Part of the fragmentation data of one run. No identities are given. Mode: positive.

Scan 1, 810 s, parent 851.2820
167.059/29
223.061/36
225.043/17
285.011/25
299.066/60
300.079/13
355.070/100
356.075/51
357.071/15
359.035/26
361.013/16
362.036/18
371.101/27
372.112/19
373.090/15
429.093/16
445.127/25
446.111/15

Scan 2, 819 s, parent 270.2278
98.058/7
110.065/5
112.085/5
126.085/9
140.107/22
150.084/6
167.116/13
168.102/30
169.090/16
179.111/10
196.153/6
207.148/32
208.147/8
224.118/11
224.145/6
225.159/100
226.157/29
230.132/5

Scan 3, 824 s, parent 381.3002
112.083/15
115.075/16
126.091/28
132.989/15
205.132/15
206.119/27
223.096/16
234.114/55
264.146/16
265.150/16
279.168/43
291.168/86
292.164/15
293.162/21
306.212/20
322.210/18
336.229/100
337.233/19

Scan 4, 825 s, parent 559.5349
152.111/65
160.001/76
162.053/68
164.933/77
195.063/100
219.013/63
254.174/60
279.036/69
285.132/93
291.047/62
295.128/92
360.112/59
377.084/60
397.054/70
432.279/72
513.126/60
557.434/65
557.504/94

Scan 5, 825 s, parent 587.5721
97.062/40
101.070/79
119.998/53
156.024/49
162.057/92
172.976/46
177.124/49
179.150/45
275.194/49
377.081/53
378.035/55
399.218/41
412.170/41
549.023/44
585.222/68
585.273/66
585.381/44
585.437/100

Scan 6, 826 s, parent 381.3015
126.092/29
150.093/14
157.140/13
178.121/10
180.099/21
206.112/10
234.113/27
235.110/12
263.150/11
263.180/16
279.174/30
291.169/92
292.174/13
321.127/11
323.126/23
336.229/100
337.235/13
338.238/20

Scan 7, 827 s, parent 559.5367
123.040/64
163.076/61
181.076/71
243.026/84
251.033/76
266.095/67
270.062/72
283.078/60
299.028/65
301.227/88
329.037/63
336.249/57
358.013/81
384.095/59
395.201/100
443.181/78
469.035/70
556.990/62

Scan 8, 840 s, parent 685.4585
149.042/25
166.105/26
177.071/24
206.895/33
216.922/90
218.916/31
226.952/100
239.093/43
240.095/24
251.026/25
285.010/29
289.075/24
341.013/29
361.049/32
403.163/31
423.124/36
567.193/24
682.278/50

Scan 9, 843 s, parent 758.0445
117.087/18
158.968/21
216.922/59
217.103/22
218.916/27
226.949/100
244.168/24
251.037/16
276.964/19
352.903/22
420.885/54
421.750/17
571.402/17
673.507/24
691.504/43
692.509/27
693.503/18
713.478/20

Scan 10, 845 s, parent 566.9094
101.076/7
106.954/9
158.964/63
169.000/7
223.165/6
226.953/100
227.957/17
261.122/6
282.276/47
283.281/8
287.114/7
294.016/8
300.969/6
309.121/7
309.330/11
310.307/54
311.323/17
363.072/7

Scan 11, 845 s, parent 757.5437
153.052/10
208.940/10
216.924/55
226.951/100
233.173/13
234.177/9
352.898/39
362.923/14
396.888/10
420.884/38
430.903/10
488.870/23
621.047/10
673.504/10
674.488/11
691.515/42
713.498/17
755.420/11

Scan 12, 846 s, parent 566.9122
158.964/55
226.952/100
227.954/6
282.278/21
310.309/21
311.311/8

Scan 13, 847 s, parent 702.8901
158.962/26
226.952/100
227.955/6
294.934/5
362.926/12
430.915/6
433.007/5

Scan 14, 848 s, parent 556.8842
147.002/5
158.963/82
164.991/4
173.015/6
200.083/6
210.055/5
214.986/4
216.923/69
218.914/21
226.950/100
255.081/4
283.037/4
286.843/5
333.166/6
354.095/5
373.223/4
399.285/4
554.883/4

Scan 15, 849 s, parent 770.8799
158.963/19
226.951/100
362.925/20
430.920/9

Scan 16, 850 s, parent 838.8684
158.963/7
226.951/100
227.957/5
294.942/10
362.927/32
430.911/35
498.896/8
566.889/8

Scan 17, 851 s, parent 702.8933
158.964/27
226.950/100
227.954/6
362.921/13
430.921/6

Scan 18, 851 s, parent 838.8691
158.966/13
226.951/100
294.937/9
362.925/31
430.911/31
498.899/6

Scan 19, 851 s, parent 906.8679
158.963/8
226.950/100
294.947/10
362.925/53
430.914/38
431.908/5
498.892/14
566.876/7
634.878/5
702.857/5

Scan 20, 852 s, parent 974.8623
158.962/11
226.952/67
294.934/8
362.921/45
363.920/7
430.913/100
431.913/7
498.894/35
566.889/52
566.978/6
567.857/8
567.902/7
634.875/31
635.873/7
636.896/8
702.857/39
770.859/17
838.819/17

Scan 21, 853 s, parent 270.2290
98.059/11
126.087/15
140.108/33
150.088/8
167.116/23
168.100/71
169.099/11
179.115/5
207.146/34
225.158/100
226.152/17
227.154/6
230.140/6

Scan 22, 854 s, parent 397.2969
194.080/6
206.107/6
225.167/6
234.113/15
279.178/6
291.170/72
292.171/13
336.231/100
337.226/17

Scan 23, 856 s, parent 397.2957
107.059/7
112.065/12
113.028/9
120.074/8
166.073/10
209.092/10
225.163/9
233.120/8
234.116/21
236.109/9
263.166/11
277.166/9
279.170/9
291.177/86
292.181/16
306.252/8
336.229/100
337.238/38

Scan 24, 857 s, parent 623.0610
267.931/9
267.950/6
289.937/7
290.927/8
331.940/8
331.963/7
391.965/9
393.963/36
394.979/7
413.969/25
415.974/14
455.984/18
475.989/31
477.977/42
539.997/100
540.985/8
541.010/10
558.015/39

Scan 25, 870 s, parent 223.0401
118.916/15
136.062/100
136.100/8
136.934/28
137.061/17
137.085/9
137.967/9
152.074/7
154.940/16
160.084/8
166.136/8
169.113/8
172.948/10
177.952/10
190.964/82
194.956/12
206.980/7
208.978/14

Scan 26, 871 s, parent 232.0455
118.913/7
135.826/5
136.061/100
136.928/17
137.060/8
142.086/4
154.940/17
156.931/5
171.908/4
172.953/34
176.125/6
180.949/4
190.968/26
208.929/5
208.965/5
213.946/5
217.028/5

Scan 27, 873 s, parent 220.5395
98.001/5
126.094/6
133.975/7
136.066/100
136.935/16
145.019/7
145.084/5
154.929/10
154.956/14
171.007/8
172.955/27
177.101/9
189.008/5
190.969/60
210.894/5
215.924/6
216.045/6
217.057/7

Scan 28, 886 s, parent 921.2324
136.061/100
155.086/14
157.107/7
164.978/7
185.087/7
348.073/51
349.069/15
350.080/8
370.087/7
499.181/9
560.254/8
574.073/12
574.135/45
575.117/11
575.147/13
678.764/8
730.428/7
846.781/8

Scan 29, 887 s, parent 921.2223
136.061/100
137.056/8
227.062/12
286.133/11
336.671/8
348.070/52
386.218/9
410.155/9
425.200/7
481.961/8
574.133/82
575.128/29
613.232/8
835.305/9
838.388/8
848.041/9
858.286/8
904.524/9

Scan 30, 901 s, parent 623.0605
125.992/6
289.944/9
291.944/5
329.958/5
331.954/15
351.962/10
353.952/6
393.971/31
413.976/19
415.974/13
455.989/22
457.980/9
475.995/24
477.990/41
478.991/5
540.012/100
541.018/11
558.016/35

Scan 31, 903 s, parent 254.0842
95.062/7
133.041/8
136.066/12
137.066/4
150.916/6
151.056/7
161.032/7
174.021/5
179.045/22
180.914/5
184.133/5
197.055/100
198.060/14
217.929/5
219.080/6

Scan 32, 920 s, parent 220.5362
136.059/100
136.934/16
154.938/19
160.930/9
172.953/18
178.921/8
178.942/9
186.932/9
188.934/16
190.918/15
190.964/43
193.905/10
193.937/8
202.019/16
205.922/8
206.932/12
211.939/18
214.961/19

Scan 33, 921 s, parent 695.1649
136.061/79
137.061/5
164.993/5
213.021/5
330.058/12
348.072/100
349.081/11

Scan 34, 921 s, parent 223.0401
119.033/6
136.062/100
136.097/5
137.063/14
137.964/6
152.903/6
154.944/7
170.913/12
172.951/16
173.931/7
184.914/5
185.013/10
190.964/15
193.933/6
196.955/18
206.941/8
211.942/7
214.965/13

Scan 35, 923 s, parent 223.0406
120.940/8
136.062/100
136.131/7
154.940/19
160.930/18
165.051/7
186.930/7
188.921/26
190.961/48
193.928/9
203.023/11
203.151/10
206.936/12
208.931/14
210.931/9
211.945/22
212.028/10
214.965/18

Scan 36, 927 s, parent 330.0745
95.018/5
97.027/7
98.985/9
105.032/9
107.974/4
108.080/4
112.055/5
113.094/5
113.999/6
114.935/5
133.088/5
136.062/100
136.088/5
137.066/15
149.062/10
213.995/6
225.046/5
330.070/8

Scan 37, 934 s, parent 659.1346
136.059/23
137.062/6
147.087/5
201.125/4
215.138/5
330.063/100
331.014/5
331.071/18
332.076/5

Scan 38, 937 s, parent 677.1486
136.061/76
213.017/6
330.061/9
331.066/5
348.070/100
349.077/14
352.041/11
570.262/4

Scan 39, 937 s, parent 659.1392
136.061/22
330.060/100
331.060/16

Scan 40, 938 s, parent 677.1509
120.078/4
129.106/6
136.062/66
137.068/5
259.096/4
330.058/13
348.072/100
349.068/18
352.042/10
405.942/4
451.243/4
534.240/5

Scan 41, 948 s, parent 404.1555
97.029/9
128.030/6
136.060/100
136.996/7
137.064/17
145.072/7
153.103/5
197.109/6
201.995/5
213.008/11
241.114/6
244.159/6
250.084/9
254.117/7
258.063/7
272.054/6
285.949/7
342.090/6

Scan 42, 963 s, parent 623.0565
269.939/6
287.954/6
289.948/8
290.934/6
331.959/14
351.971/11
353.964/6
393.978/26
413.986/18
415.979/16
455.992/22
457.990/8
476.002/28
477.995/39
478.998/6
540.011/100
541.014/14
558.026/35

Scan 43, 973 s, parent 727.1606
152.058/100
153.057/16
189.097/14
254.118/7
284.167/7
288.118/7
364.066/15
365.075/8
423.016/8
437.220/7
441.896/7
454.115/7
471.425/7
514.045/8
540.009/10
551.198/7
622.036/13
690.962/9

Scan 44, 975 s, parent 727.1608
145.037/5
152.056/100
152.092/5
153.055/13
187.039/5
213.016/6
234.110/6
255.160/6
268.077/5
281.207/5
337.137/5
362.093/7
364.066/16
365.058/5
411.223/7
416.117/5
622.025/6
724.353/5

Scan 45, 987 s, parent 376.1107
113.961/11
152.056/8
164.093/100
165.101/31
181.064/9
182.043/8
190.056/9
196.085/7
206.062/9
214.106/8
227.983/8
238.062/9
265.848/8
301.692/9
301.876/7
305.001/7
320.955/8
361.129/7

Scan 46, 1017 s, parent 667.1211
305.112/6
326.084/6
383.199/6
390.978/6
420.112/7
427.651/7
443.050/6
451.928/6
461.909/6
477.987/6
540.018/13
559.139/6
602.023/7
621.956/18
622.042/100
622.144/8
622.941/13
623.059/15

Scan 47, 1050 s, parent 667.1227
152.058/8
210.075/4
227.963/5
311.934/5
369.432/5
380.027/4
397.991/5
467.102/5
539.912/4
540.008/12
553.900/4
563.113/4
622.028/100
622.138/11
622.950/4
623.037/20
624.072/7

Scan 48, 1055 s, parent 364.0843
135.035/11
152.058/100
153.053/13

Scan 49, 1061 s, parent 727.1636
152.056/100
226.921/5
271.098/6
283.041/5
334.838/6
355.923/4
364.068/25
365.060/8
386.055/6
568.901/4
579.049/5
609.964/4
636.827/4
705.973/5

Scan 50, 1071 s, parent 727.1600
135.034/4
152.055/100
153.061/7
364.023/13
364.067/73
364.149/6
365.059/9
622.008/5

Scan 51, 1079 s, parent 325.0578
96.038/5
97.028/100
97.069/5
98.034/11
112.046/6
113.031/14
119.043/4
125.035/7
139.061/5
153.064/5
155.044/5
163.045/5
179.112/5
191.052/6
196.013/5
227.060/5
227.897/5
234.079/7

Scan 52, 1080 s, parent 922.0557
152.054/100
287.006/32
347.099/32
359.942/37
364.068/69
386.040/44
387.037/42
407.936/32
408.029/73
430.025/37
506.789/32
559.932/35
569.146/37
596.043/32
643.914/32
677.964/51
765.509/38
784.260/40

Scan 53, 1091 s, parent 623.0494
289.944/8
331.952/11
351.967/9
393.980/23
413.989/14
415.950/11
415.975/13
455.964/15
455.999/18
475.998/23
477.995/34
478.073/10
539.819/7
539.875/13
540.015/100
541.015/13
558.025/35
558.105/7

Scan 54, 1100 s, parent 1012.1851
152.034/6
152.058/29
204.094/8
244.133/8
330.124/7
348.082/8
357.178/6
360.188/7
364.074/100
365.080/10
366.065/9
400.143/8
488.251/6
688.096/17
689.125/8
690.296/6
1007.787/6
1008.387/6

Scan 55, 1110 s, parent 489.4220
98.100/7
111.082/6
166.085/7
175.083/6
182.042/6
185.107/6
186.051/6
199.076/6
201.120/15
227.064/9
245.075/5
347.026/9
371.283/6
426.340/8
426.363/11
444.350/100
445.354/33
446.345/17

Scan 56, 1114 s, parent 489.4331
102.056/9
132.033/9
142.047/8
170.129/8
189.137/8
202.081/9
239.073/9
241.118/12
245.069/10
299.098/9
302.192/8
347.022/12
408.210/9
443.078/10
444.351/100
445.353/18
446.345/61
463.982/8

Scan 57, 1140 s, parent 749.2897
167.078/100
215.085/46
229.159/45
235.169/50
243.077/51
243.128/52
303.035/47
309.136/57
369.246/44
425.259/55
451.304/43
469.138/51
487.135/44
598.173/49
659.260/88
660.273/93
731.377/49
747.359/87

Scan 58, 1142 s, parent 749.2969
130.055/26
215.083/26
219.087/21
227.064/46
231.138/20
245.089/27
289.119/22
309.048/21
351.203/22
355.145/22
361.104/24
362.145/25
404.103/29
404.147/24
569.268/30
659.263/100
660.254/48
747.318/37

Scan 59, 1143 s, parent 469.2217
101.088/48
137.098/46
145.087/50
147.104/79
159.125/73
177.162/49
183.120/59
184.958/62
187.094/74
202.088/48
203.181/60
213.124/49
216.036/73
236.099/47
310.194/66
351.301/63
351.332/47
369.334/100

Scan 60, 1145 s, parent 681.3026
111.079/31
151.091/22
209.076/21
249.147/18
255.059/19
311.134/18
322.198/28
326.199/24
337.247/22
337.958/29
363.254/19
371.229/19
488.167/18
591.276/100
592.286/58
593.311/20
635.284/33
679.465/20

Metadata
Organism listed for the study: Colostethus panamansis
MS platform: maXis
Study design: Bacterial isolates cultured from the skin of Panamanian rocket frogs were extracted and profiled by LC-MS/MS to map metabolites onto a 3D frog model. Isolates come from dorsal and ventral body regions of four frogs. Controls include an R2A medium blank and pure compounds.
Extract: ethyl acetate
Medium: R2A broth
Setting: ventral skin
Dataset: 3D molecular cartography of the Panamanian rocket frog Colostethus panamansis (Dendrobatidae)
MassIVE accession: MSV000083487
